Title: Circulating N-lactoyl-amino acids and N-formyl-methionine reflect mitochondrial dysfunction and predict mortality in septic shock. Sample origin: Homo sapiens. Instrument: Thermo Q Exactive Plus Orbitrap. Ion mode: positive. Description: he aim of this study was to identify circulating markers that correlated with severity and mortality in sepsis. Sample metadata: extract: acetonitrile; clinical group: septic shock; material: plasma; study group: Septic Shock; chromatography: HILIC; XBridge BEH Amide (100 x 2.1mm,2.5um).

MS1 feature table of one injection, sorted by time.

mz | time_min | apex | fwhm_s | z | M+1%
425.188 | 3.34 | 8.4e4 | 5 | - | -
233.164 | 3.34 | 6.6e4 | 6 | - | -
475.170 | 3.36 | 8.0e5 | 20 | 1 | 30
102.066 | 3.36 | 1.2e5 | 11 | - | -
167.069 | 3.36 | 9.1e4 | 6 | - | -
454.291 | 3.36 | 8.0e4 | 6 | - | -
484.289 | 3.36 | 7.6e4 | 6 | - | -
330.227 | 3.38 | 6.7e5 | 14 | 1 | 20
287.138 | 3.38 | 5.2e5 | 8 | 1 | 23
479.201 | 3.38 | 4.3e5 | 19 | 1 | 29
547.303 | 3.38 | 4.3e5 | 12 | 1 | 28
384.082 | 3.38 | 8.6e4 | 15 | - | -
872.075 | 3.38 | 7.5e4 | 21 | - | -
585.269 | 3.38 | 7.0e4 | 9 | - | -
79.228 | 3.38 | 7.0e4 | 6 | - | -
167.045 | 3.38 | 5.4e4 | 6 | - | -
312.130 | 3.40 | 1.0e6 | 8 | - | -
80.049 | 3.40 | 4.7e5 | 55 | - | -
180.088 | 3.40 | 3.6e5 | 10 | - | -
272.185 | 3.40 | 1.7e5 | 13 | - | -
157.061 | 3.40 | 1.2e5 | 10 | - | -
284.115 | 3.40 | 1.1e5 | 20 | - | -
299.236 | 3.40 | 8.0e4 | 7 | - | -
269.074 | 3.40 | 7.6e4 | 7 | - | -
413.304 | 3.40 | 7.0e4 | 5 | - | -
477.187 | 3.40 | 6.1e4 | 7 | - | -
654.227 | 3.40 | 6.1e4 | 5 | - | -
810.599 | 3.40 | 5.8e4 | 15 | - | -
210.133 | 3.40 | 5.0e4 | 6 | - | -
612.409 | 3.40 | 4.6e4 | 6 | - | -
142.086 | 3.42 | 4.1e5 | 11 | - | -
229.082 | 3.42 | 2.9e5 | 9 | - | -
133.049 | 3.42 | 1.8e5 | 9 | - | -
156.077 | 3.42 | 1.6e5 | 10 | - | -
211.071 | 3.42 | 1.6e5 | 9 | - | -
220.136 | 3.42 | 1.2e5 | 8 | - | -
175.053 | 3.42 | 1.2e5 | 9 | - | -
201.102 | 3.42 | 9.0e4 | 11 | - | -
212.074 | 3.42 | 7.9e4 | 6 | - | -
114.127 | 3.42 | 6.5e4 | 7 | - | -
138.066 | 3.42 | 6.3e4 | 9 | - | -
181.086 | 3.42 | 5.7e4 | 6 | - | -
219.080 | 3.44 | 3.0e5 | 10 | - | -
251.102 | 3.44 | 1.0e5 | 10 | - | -
160.133 | 3.44 | 8.6e4 | 9 | - | -
433.160 | 3.44 | 7.5e4 | 11 | - | -
159.051 | 3.44 | 6.7e4 | 9 | - | -
223.096 | 3.44 | 5.0e4 | 9 | - | -
346.204 | 3.44 | 4.7e4 | 9 | - | -
257.149 | 3.46 | 2.5e5 | 10 | 1 | 12
111.055 | 3.46 | 2.3e5 | 58 | - | -
139.050 | 3.46 | 1.9e5 | 11 | - | -
181.061 | 3.46 | 1.5e5 | 10 | - | -
122.096 | 3.46 | 1.1e5 | 17 | - | -
152.057 | 3.46 | 1.0e5 | 9 | - | -
121.040 | 3.46 | 1.0e5 | 14 | - | -
110.071 | 3.46 | 8.3e4 | 53 | - | -
83.085 | 3.46 | 7.8e4 | 6 | - | -
224.128 | 3.46 | 6.1e4 | 12 | - | -
278.069 | 3.46 | 4.7e4 | 7 | - | -
116.107 | 3.48 | 4.3e5 | 6 | - | -
271.092 | 3.48 | 4.2e5 | 10 | 1 | 14
125.163 | 3.48 | 2.9e5 | 5 | - | -
263.103 | 3.48 | 1.5e5 | 18 | - | -
127.098 | 3.48 | 8.9e4 | 5 | - | -
179.147 | 3.48 | 8.7e4 | 4 | - | -
318.227 | 3.48 | 8.0e4 | 12 | - | -
127.073 | 3.48 | 6.7e4 | 9 | - | -
404.300 | 3.48 | 5.8e4 | 10 | - | -
232.027 | 3.48 | 4.9e4 | 6 | - | -
98.071 | 3.50 | 2.2e5 | 17 | - | -
163.098 | 3.50 | 1.3e5 | 10 | - | -
665.245 | 3.50 | 1.3e5 | 9 | 1 | 41
259.093 | 3.50 | 1.2e5 | 10 | - | -
88.063 | 3.50 | 7.4e4 | 22 | - | -
587.369 | 3.50 | 5.1e4 | 11 | - | -
87.092 | 3.50 | 4.6e4 | 11 | - | -
113.107 | 3.50 | 4.5e4 | 10 | - | -
690.351 | 3.52 | 6.3e4 | 9 | - | -
126.066 | 3.54 | 1.0e6 | 11 | 1 | 6
102.128 | 3.54 | 7.3e5 | 6 | - | -
377.145 | 3.54 | 3.0e5 | 10 | 1 | 15
603.292 | 3.54 | 2.9e5 | 5 | 1 | 31
583.324 | 3.54 | 1.9e5 | 6 | - | -
621.303 | 3.54 | 1.6e5 | 6 | 1 | 36
121.065 | 3.54 | 1.5e5 | 5 | - | -
601.334 | 3.54 | 1.0e5 | 5 | - | -
531.107 | 3.54 | 9.8e4 | 6 | - | -
484.363 | 3.54 | 8.2e4 | 5 | - | -
361.273 | 3.54 | 7.2e4 | 10 | - | -
638.329 | 3.54 | 7.1e4 | 7 | - | -
84.081 | 3.54 | 6.8e4 | 10 | - | -
317.149 | 3.54 | 6.0e4 | 16 | - | -
98.984 | 3.54 | 4.8e4 | 14 | - | -
292.154 | 3.54 | 4.7e4 | 6 | - | -
103.021 | 3.54 | 4.7e4 | 6 | - | -
339.289 | 3.54 | 4.6e4 | 7 | - | -
583.254 | 3.56 | 5.5e5 | 6 | 1 | 36
150.112 | 3.56 | 4.2e5 | 6 | - | -
298.114 | 3.56 | 3.6e5 | 9 | 1 | 12
